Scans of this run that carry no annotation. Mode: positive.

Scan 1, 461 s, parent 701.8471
(191.179;6); (216.080;18); (217.082;6); (233.149;5); (276.885;11); (278.884;25); (280.881;10); (352.968;5); (378.946;6); (426.301;8); (427.302;4); (438.302;4); (440.314;5); (504.340;12); (522.353;5); (548.332;5); (566.341;44); (567.345;17); (568.343;4); (699.847;68); (701.845;100)

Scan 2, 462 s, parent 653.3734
(140.118;17); (141.048;3); (216.080;16); (420.289;3); (438.300;100); (439.304;32); (440.308;5); (472.305;2); (580.357;4); (653.373;4)

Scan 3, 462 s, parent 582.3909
(95.061;2); (140.118;22); (141.121;3); (191.179;2); (426.301;5); (468.312;2); (474.348;4); (506.374;4); (507.379;2); (564.328;2); (579.309;3); (579.391;7); (580.316;1); (580.394;4); (582.390;100)

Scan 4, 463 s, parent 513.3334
(138.054;5); (191.180;11); (410.329;8); (438.301;5); (440.280;5); (440.315;65); (441.319;17); (454.318;29); (455.321;9); (469.343;48); (470.348;16); (483.324;5); (494.337;6); (511.352;7); (513.333;100)

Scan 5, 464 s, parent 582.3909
(140.118;26); (166.086;2); (191.179;4); (408.290;3); (426.302;8); (427.304;3); (440.317;2); (468.311;4); (474.349;3); (506.373;4); (564.327;2); (579.311;3); (579.346;3); (579.391;12); (580.348;3); (580.392;6); (582.390;100)

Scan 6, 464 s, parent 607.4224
(138.056;4); (140.118;100); (141.048;5); (141.121;8); (152.070;12); (164.070;13); (166.086;19); (178.086;7); (191.179;9); (204.102;3); (218.118;3); (270.149;4); (284.165;4); (408.289;20); (409.293;6); (468.311;51); (469.314;16); (470.318;3); (504.341;6); (505.342;2); (548.332;4); (607.422;16)

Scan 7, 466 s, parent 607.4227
(138.055;3); (140.118;100); (141.048;4); (141.122;7); (152.070;12); (164.071;12); (166.086;21); (167.089;2); (178.086;7); (191.180;10); (204.102;2); (218.117;2); (270.149;5); (284.165;3); (408.290;20); (409.294;6); (468.311;50); (469.315;16); (470.318;3); (504.340;4); (548.332;2); (607.423;18)

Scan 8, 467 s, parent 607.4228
(138.055;3); (140.118;100); (141.121;8); (152.070;12); (164.071;13); (166.086;19); (167.090;2); (178.086;6); (191.180;10); (204.102;2); (218.117;2); (270.149;4); (284.165;3); (408.290;20); (409.294;6); (468.311;51); (469.314;16); (470.318;3); (504.341;2); (607.422;17)

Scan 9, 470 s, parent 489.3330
(191.179;6); (196.060;10); (412.283;4); (439.296;29); (440.298;8); (471.322;12); (472.324;4); (486.322;34); (487.323;25); (489.332;100)

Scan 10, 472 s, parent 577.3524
(122.063;6); (138.055;6); (164.070;8); (166.086;10); (191.179;18); (220.097;11); (408.289;16); (426.300;100); (427.303;32); (438.300;31); (438.373;15); (439.303;11); (440.280;6); (440.314;10); (454.317;6); (456.311;41); (457.314;11); (500.300;9); (513.331;22); (514.336;8); (559.339;7); (577.349;7)

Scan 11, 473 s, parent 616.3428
(140.119;7); (141.048;7); (170.074;21); (191.179;7); (216.079;8); (281.091;7); (438.300;25); (439.304;9); (440.315;13); (441.318;5); (456.310;7); (470.327;9); (471.327;4); (518.321;7); (536.330;18); (537.334;6); (554.340;22); (555.344;8); (572.352;6); (613.349;9); (614.359;13); (616.341;100)

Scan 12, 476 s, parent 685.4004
(216.080;22); (422.305;2); (438.301;4); (440.316;33); (441.320;11); (470.326;100); (471.330;30); (472.333;5); (685.399;4)

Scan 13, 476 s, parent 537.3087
(137.046;100); (138.048;5); (191.179;5); (214.133;3); (216.149;3); (270.160;3); (426.299;5); (458.352;3); (476.363;15); (477.367;5); (478.344;3); (520.354;10); (521.358;4); (537.307;30)

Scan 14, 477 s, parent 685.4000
(191.179;2); (216.080;22); (217.083;2); (422.304;2); (438.300;4); (440.315;34); (441.319;10); (470.326;100); (471.330;31); (472.332;5); (685.399;5)

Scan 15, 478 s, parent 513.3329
(191.179;2); (232.096;2); (394.310;4); (422.304;2); (438.299;7); (440.316;100); (441.318;47); (442.321;8); (513.331;21)

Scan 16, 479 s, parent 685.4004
(191.179;2); (216.080;22); (217.083;2); (422.305;3); (438.300;4); (440.315;35); (441.319;10); (470.326;100); (471.330;30); (472.332;5); (685.401;5)

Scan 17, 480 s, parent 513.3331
(166.086;2); (178.086;2); (191.179;3); (232.097;3); (394.311;5); (420.290;2); (422.305;3); (438.300;8); (439.304;3); (440.317;100); (441.319;58); (442.322;10); (513.332;26)

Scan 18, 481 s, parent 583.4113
(141.048;14); (143.064;19); (191.180;9); (226.159;6); (418.347;24); (419.350;6); (434.343;13); (436.357;10); (438.300;6); (440.316;46); (441.320;10); (456.311;21); (462.337;15); (504.342;16); (505.343;6); (512.339;14); (522.352;8); (565.400;9); (566.341;72); (567.345;24); (568.345;6); (583.411;100)

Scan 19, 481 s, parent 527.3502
(166.050;7); (191.180;4); (232.097;4); (438.301;4); (440.316;27); (441.320;8); (454.296;18); (454.332;33); (455.300;4); (455.335;10); (456.311;100); (457.315;29); (508.354;9); (509.358;3); (513.334;4); (527.348;7)

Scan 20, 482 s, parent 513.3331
(178.086;2); (191.180;2); (232.097;3); (394.311;4); (422.306;2); (438.300;8); (439.304;2); (440.317;100); (441.320;51); (442.323;8); (513.333;23)

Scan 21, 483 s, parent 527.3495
(166.050;8); (191.179;2); (232.098;3); (438.300;3); (440.317;21); (441.321;6); (454.296;15); (454.331;14); (455.299;4); (455.335;4); (456.311;100); (457.314;30); (508.354;5); (513.333;4); (527.350;4)

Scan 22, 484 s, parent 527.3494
(166.050;7); (191.180;2); (232.097;2); (438.302;3); (440.317;27); (441.321;8); (454.296;10); (454.331;11); (455.299;2); (455.336;3); (456.311;100); (457.315;27); (508.354;6); (513.333;4); (524.322;2); (527.351;3)

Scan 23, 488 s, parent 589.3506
(118.061;5); (191.179;5); (378.279;3); (440.280;6); (440.315;13); (441.320;17); (442.324;3); (454.319;26); (455.322;6); (456.312;14); (457.315;4); (482.291;7); (483.293;3); (484.306;4); (513.333;100); (514.335;36); (515.335;7); (557.323;13); (558.327;5); (571.351;3); (587.350;13); (589.356;12)

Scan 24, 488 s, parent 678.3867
(137.046;9); (138.054;3); (152.071;3); (164.071;4); (166.086;7); (178.086;3); (191.180;8); (220.097;6); (253.093;4); (270.149;2); (408.290;13); (409.294;4); (426.301;100); (427.304;30); (428.308;4); (675.382;2); (678.387;3)

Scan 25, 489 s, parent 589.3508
(118.061;2); (184.075;2); (191.180;5); (365.249;2); (394.275;2); (440.281;4); (440.316;9); (441.320;8); (454.320;26); (455.324;8); (456.312;10); (457.314;3); (482.290;10); (484.307;4); (513.333;100); (514.335;32); (515.336;6); (557.323;12); (558.327;3); (571.349;3); (587.350;10); (589.353;10)

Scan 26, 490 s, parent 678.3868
(134.071;2); (136.086;3); (137.046;10); (138.054;3); (141.048;7); (152.070;4); (164.070;4); (166.086;6); (191.179;10); (220.098;6); (253.094;4); (270.149;2); (408.291;11); (409.295;4); (426.301;100); (427.304;31); (428.309;4); (570.337;4); (676.398;4); (678.379;29)

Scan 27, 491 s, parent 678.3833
(134.070;9); (136.088;6); (137.046;10); (138.054;4); (141.048;16); (147.080;4); (171.058;5); (191.179;12); (220.096;8); (224.048;6); (408.290;12); (426.300;100); (427.303;30); (428.305;6); (570.335;10); (571.341;4); (614.325;4); (675.386;5); (676.392;6); (678.379;82)

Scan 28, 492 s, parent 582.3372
(141.048;12); (171.058;4); (186.102;13); (187.109;6); (212.118;12); (213.125;7); (214.133;4); (215.141;4); (226.134;4); (227.141;10); (257.226;4); (290.132;6); (440.315;7); (442.323;4); (456.337;9); (520.336;9); (521.340;5); (564.326;100); (565.329;38); (566.334;13); (567.343;4); (582.336;13)

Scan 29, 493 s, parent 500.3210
(184.073;9); (191.180;8); (396.313;71); (397.317;22); (398.312;7); (426.337;6); (440.315;24); (441.320;8); (442.296;6); (455.327;100); (456.326;40); (457.320;11); (478.324;16); (478.826;16); (481.390;12); (482.291;28); (483.292;11); (485.374;7); (497.371;7); (498.321;25); (498.361;10); (500.320;57)

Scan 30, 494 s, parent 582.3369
(141.048;16); (155.064;5); (171.059;5); (186.102;16); (187.110;9); (212.118;15); (213.125;10); (214.133;6); (215.141;4); (227.142;13); (257.226;5); (290.132;8); (440.317;6); (442.321;4); (456.337;10); (457.342;5); (520.335;11); (521.341;5); (564.325;100); (565.328;36); (566.332;13); (582.336;12)

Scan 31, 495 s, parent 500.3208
(191.179;4); (396.313;74); (397.317;23); (398.319;3); (440.315;7); (454.295;3); (455.327;100); (456.329;35); (457.332;6); (478.325;7); (478.827;4); (481.390;3); (482.291;28); (483.293;9); (484.297;2); (485.375;2); (497.371;2); (498.321;8); (498.365;4); (500.320;23)

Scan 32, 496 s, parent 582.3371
(141.048;13); (171.059;4); (186.102;12); (187.110;8); (212.118;12); (213.125;7); (214.133;4); (215.141;4); (226.134;4); (227.142;10); (257.226;3); (290.132;5); (334.123;3); (440.317;5); (442.322;4); (456.337;9); (520.335;10); (521.340;4); (564.325;100); (565.328;36); (566.332;12); (582.337;12)

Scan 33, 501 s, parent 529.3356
(130.087;4); (396.313;6); (440.317;34); (441.320;12); (454.335;9); (455.330;8); (456.312;25); (457.315;6); (468.798;4); (469.304;5); (476.338;6); (498.336;25); (498.837;18); (499.332;7); (507.341;18); (507.843;14); (508.353;32); (509.362;17); (510.370;8); (527.351;6); (527.396;47); (529.335;100)

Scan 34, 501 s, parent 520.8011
(109.076;9); (142.056;10); (155.064;3); (191.180;2); (216.080;2); (262.074;2); (472.253;8); (473.257;2); (488.302;3); (489.801;26); (490.263;17); (490.302;17); (490.803;7); (491.266;5); (491.301;2); (498.807;5); (499.308;4); (504.279;2); (511.796;15); (512.297;10); (512.798;4); (520.801;100)

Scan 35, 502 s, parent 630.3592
(141.049;29); (155.064;12); (162.113;7); (199.053;6); (438.301;12); (439.305;5); (440.316;12); (470.325;8); (518.322;11); (520.802;5); (536.331;16); (537.334;8); (550.346;6); (562.309;7); (580.322;24); (581.325;9); (598.332;7); (611.372;10); (612.359;6); (627.370;5); (628.379;6); (630.358;100)

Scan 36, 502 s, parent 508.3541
(95.085;3); (109.101;3); (191.179;4); (206.117;3); (426.303;3); (438.300;6); (440.317;100); (460.334;4); (476.328;4); (478.345;11); (479.346;3); (508.354;21)

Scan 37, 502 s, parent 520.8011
(81.070;2); (109.076;10); (142.056;12); (155.064;3); (216.080;2); (467.807;2); (472.252;4); (488.303;2); (489.801;35); (490.263;11); (490.302;24); (490.803;9); (491.266;3); (491.304;3); (498.807;6); (499.307;4); (499.809;2); (511.796;19); (512.297;13); (512.798;5); (513.299;2); (520.801;100)

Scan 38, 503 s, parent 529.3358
(130.086;4); (242.128;7); (440.316;38); (441.320;13); (454.335;5); (455.330;4); (456.312;21); (457.315;5); (469.305;6); (476.331;7); (498.336;20); (498.837;16); (499.335;6); (507.341;15); (507.842;9); (508.353;44); (509.359;23); (510.366;6); (526.365;9); (527.360;8); (527.395;30); (529.335;100)

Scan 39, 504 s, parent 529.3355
(130.086;5); (189.160;3); (242.129;7); (440.316;21); (441.319;6); (454.336;5); (456.311;16); (457.315;3); (469.304;5); (476.331;8); (477.333;4); (498.335;20); (498.836;14); (499.337;5); (507.340;15); (507.842;11); (508.353;44); (509.358;21); (510.363;5); (526.364;13); (527.392;17); (529.335;100)

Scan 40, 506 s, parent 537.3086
(95.086;4); (109.101;3); (121.101;2); (123.117;4); (137.046;100); (137.133;4); (138.048;6); (177.055;9); (191.180;6); (365.249;5); (383.259;4); (401.269;9); (402.273;3); (458.318;2); (472.252;13); (490.263;35); (490.342;3); (504.279;2); (508.354;41); (509.358;3); (522.289;7); (537.307;29)

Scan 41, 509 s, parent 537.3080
(95.086;3); (109.102;3); (123.117;3); (136.062;3); (137.046;100); (137.133;4); (138.048;5); (177.055;9); (191.180;6); (365.248;5); (383.259;3); (401.270;6); (458.318;3); (472.253;11); (476.328;3); (490.263;34); (490.343;4); (508.354;51); (509.357;5); (522.290;5); (534.360;3); (537.308;30)

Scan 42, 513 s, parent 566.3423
(129.048;3); (140.118;3); (141.048;21); (142.054;4); (143.064;11); (191.179;8); (199.053;6); (262.137;4); (316.148;5); (362.283;4); (380.296;4); (426.300;4); (438.299;7); (440.315;73); (441.319;11); (504.341;17); (505.343;6); (522.352;9); (523.352;4); (525.405;6); (548.332;6); (566.340;100)

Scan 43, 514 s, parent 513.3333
(232.097;2); (394.310;3); (438.300;6); (440.316;100); (441.319;42); (442.322;7); (513.332;18)

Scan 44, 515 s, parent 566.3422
(129.048;4); (140.118;4); (141.048;22); (142.054;4); (143.063;10); (191.179;8); (199.054;6); (316.149;5); (362.284;3); (380.295;5); (426.301;3); (438.299;5); (440.315;100); (441.318;12); (490.300;4); (504.340;16); (505.343;6); (522.351;8); (523.354;3); (525.403;4); (548.332;6); (566.340;91)

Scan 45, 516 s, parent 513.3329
(394.311;3); (438.301;5); (440.317;100); (441.320;37); (442.323;6); (513.333;16)

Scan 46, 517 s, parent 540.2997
(95.086;4); (137.046;11); (137.132;4); (152.071;3); (178.087;5); (180.102;7); (191.179;13); (234.113;7); (365.249;4); (383.259;8); (422.306;9); (440.317;88); (468.348;8); (470.327;100); (472.253;4); (490.263;7); (508.274;6); (508.354;19); (509.357;6); (513.333;20); (537.308;4); (540.300;42)

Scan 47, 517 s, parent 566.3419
(140.118;4); (141.048;21); (142.054;4); (143.064;12); (191.180;8); (199.054;6); (262.139;4); (316.149;6); (380.296;6); (426.301;4); (438.301;5); (440.317;80); (441.320;8); (490.300;8); (492.307;4); (504.341;20); (505.344;7); (522.352;10); (523.354;4); (536.422;4); (548.334;8); (566.341;100)

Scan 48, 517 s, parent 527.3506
(191.179;4); (394.309;2); (396.327;2); (408.327;3); (440.316;100); (441.320;27); (442.323;3); (452.317;4); (454.332;12); (455.337;3); (456.313;3); (476.330;2); (495.361;9); (496.364;3); (497.385;3); (508.354;9); (509.355;4); (525.343;3); (527.354;8)

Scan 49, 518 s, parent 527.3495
(191.179;2); (394.310;2); (440.316;100); (441.320;31); (442.324;4); (454.333;5); (470.328;3); (495.362;4); (508.353;5); (527.356;5)

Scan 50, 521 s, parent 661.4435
(190.107;10); (376.200;10); (405.303;6); (432.325;6); (440.318;6); (448.321;9); (450.336;6); (466.331;7); (470.325;5); (509.410;5); (541.436;8); (553.400;8); (556.361;5); (629.415;28); (630.420;13); (658.356;7); (659.356;7); (661.442;100)

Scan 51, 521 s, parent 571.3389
(146.045;6); (191.179;12); (210.076;4); (236.091;8); (238.107;7); (250.108;4); (262.108;4); (290.103;4); (292.118;6); (440.316;20); (441.320;5); (452.315;4); (456.310;4); (478.295;4); (480.311;5); (496.306;15); (497.309;6); (498.321;100); (499.325;31); (500.327;5); (568.341;6); (571.338;51)

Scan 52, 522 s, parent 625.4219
(141.048;6); (155.082;4); (170.075;6); (191.179;4); (226.159;7); (270.150;4); (390.316;7); (418.347;31); (419.350;11); (434.342;20); (435.346;5); (462.337;24); (463.341;8); (478.331;7); (506.326;6); (536.331;4); (554.343;4); (565.401;11); (566.400;5); (608.351;6); (622.030;8); (625.420;100)

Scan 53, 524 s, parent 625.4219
(141.048;16); (191.179;6); (199.053;6); (226.159;6); (390.316;7); (418.347;32); (419.351;11); (434.342;21); (435.345;6); (462.337;22); (463.339;10); (478.331;7); (504.340;40); (505.343;15); (506.330;7); (548.330;9); (565.400;11); (608.351;77); (609.355;30); (610.355;7); (622.029;7); (625.421;100)

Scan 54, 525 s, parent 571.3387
(146.045;5); (191.180;17); (210.076;4); (236.092;6); (238.108;7); (292.119;7); (440.317;66); (441.320;19); (456.312;6); (466.295;5); (470.327;21); (471.332;6); (480.312;5); (496.307;13); (497.312;4); (498.322;100); (499.326;32); (500.329;5); (550.366;6); (568.342;9); (569.361;6); (571.339;51)

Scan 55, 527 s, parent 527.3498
(95.086;5); (191.180;9); (382.311;9); (438.301;3); (440.317;100); (441.320;27); (452.318;4); (454.332;78); (455.335;24); (456.312;71); (457.315;16); (470.326;4); (495.365;5); (508.354;6); (524.351;4); (525.375;7); (527.354;27)

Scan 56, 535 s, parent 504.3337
(95.086;5); (109.101;4); (178.086;6); (180.103;6); (182.082;4); (191.180;14); (234.112;7); (396.291;33); (397.292;8); (422.306;4); (426.302;4); (440.316;45); (441.320;24); (442.295;100); (443.299;29); (444.303;4); (470.327;39); (471.330;21); (472.307;8); (501.338;7); (502.353;6); (504.333;24)

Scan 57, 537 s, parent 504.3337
(95.086;3); (104.107;5); (137.132;4); (180.102;3); (182.081;4); (191.179;10); (234.112;5); (396.289;32); (397.292;8); (426.301;4); (440.316;26); (441.319;14); (442.295;100); (443.299;29); (444.301;6); (470.328;23); (471.330;10); (472.308;6); (488.266;3); (501.338;5); (502.349;6); (504.332;28)

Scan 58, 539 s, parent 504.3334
(95.086;4); (123.117;3); (135.117;3); (137.133;4); (182.081;5); (191.180;10); (202.133;3); (234.113;3); (396.290;29); (397.294;8); (426.299;3); (440.316;15); (441.319;8); (442.296;100); (443.299;27); (444.302;5); (470.327;14); (471.329;8); (472.306;7); (501.337;5); (502.355;6); (504.332;26)

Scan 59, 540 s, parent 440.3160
(95.085;3); (108.045;3); (109.101;3); (121.101;3); (150.128;7); (164.143;3); (168.088;7); (176.144;8); (178.159;9); (190.159;4); (191.179;7); (204.175;6); (216.079;4); (216.174;3); (218.191;4); (232.170;16); (282.221;3); (420.362;6); (421.366;3); (438.301;9); (438.373;67); (440.316;100)

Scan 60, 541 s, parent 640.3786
(141.048;18); (157.079;8); (191.179;4); (213.069;5); (468.310;4); (518.320;9); (550.348;5); (562.312;4); (576.325;6); (594.337;6); (596.388;93); (597.392;38); (598.390;10); (611.367;5); (625.422;4); (638.362;7); (640.378;100)

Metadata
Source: Hyrtios (sponge)
Study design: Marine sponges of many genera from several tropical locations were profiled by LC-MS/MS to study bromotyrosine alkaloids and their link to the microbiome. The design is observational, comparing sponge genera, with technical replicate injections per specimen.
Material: frozen sponge tissue
Method: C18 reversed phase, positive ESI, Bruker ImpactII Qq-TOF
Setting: Solomon Islands
Extract: dichloromethane-methanol (1:1)
Dataset: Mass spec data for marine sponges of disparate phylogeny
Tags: Marine sponge, Natural products
